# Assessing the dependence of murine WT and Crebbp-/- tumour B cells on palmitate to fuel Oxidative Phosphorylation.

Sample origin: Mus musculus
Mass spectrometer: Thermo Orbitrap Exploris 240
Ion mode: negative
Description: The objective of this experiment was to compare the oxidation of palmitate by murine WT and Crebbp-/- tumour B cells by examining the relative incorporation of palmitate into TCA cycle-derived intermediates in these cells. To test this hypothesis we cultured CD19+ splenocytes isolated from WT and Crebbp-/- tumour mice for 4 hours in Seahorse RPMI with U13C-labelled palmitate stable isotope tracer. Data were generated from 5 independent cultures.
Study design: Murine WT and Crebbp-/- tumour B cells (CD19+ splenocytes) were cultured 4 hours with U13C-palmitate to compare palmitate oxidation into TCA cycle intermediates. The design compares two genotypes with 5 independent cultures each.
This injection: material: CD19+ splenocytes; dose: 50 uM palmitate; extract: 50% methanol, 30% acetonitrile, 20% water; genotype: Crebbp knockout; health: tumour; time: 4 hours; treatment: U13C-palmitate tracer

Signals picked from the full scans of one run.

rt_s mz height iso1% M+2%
574 347.029 4.0e4 - -
574 779.747 3.9e4 - -
575 632.782 1.9e5 - -
575 76.988 4.7e4 - -
575 387.010 4.1e4 - -
575 282.020 1.4e5 31 -
575 428.847 1.3e5 - -
575 782.984 8.3e4 - -
575 761.002 7.6e4 53 -
575 666.757 3.6e4 - -
575 301.023 3.6e4 - -
576 663.025 1.7e5 35 24
576 136.052 6.0e4 - -
576 293.176 3.8e4 - -
576 133.052 3.8e4 - -
576 130.060 3.7e4 - -
577 73.030 5.6e5 - -
577 819.925 8.1e4 - -
577 685.007 6.2e4 39 -
577 336.876 5.6e4 - -
577 505.015 5.3e4 - -
577 234.968 4.8e4 - -
578 406.034 3.5e5 - -
578 289.115 8.4e4 - -
578 330.879 7.0e4 - -
578 225.999 3.7e4 - -
578 387.092 3.6e4 - -
579 534.805 2.4e5 - -
579 630.819 1.6e5 - -
579 721.948 1.3e5 - -
579 330.870 1.2e5 - -
579 409.145 5.5e4 - -
579 232.902 4.9e4 - -
580 165.058 1.0e5 - -
581 454.838 1.7e5 - -
581 354.838 9.7e4 - -
581 96.972 8.6e4 - -
581 458.853 6.1e4 - -
581 532.829 6.0e4 - -
581 743.930 4.2e4 - -
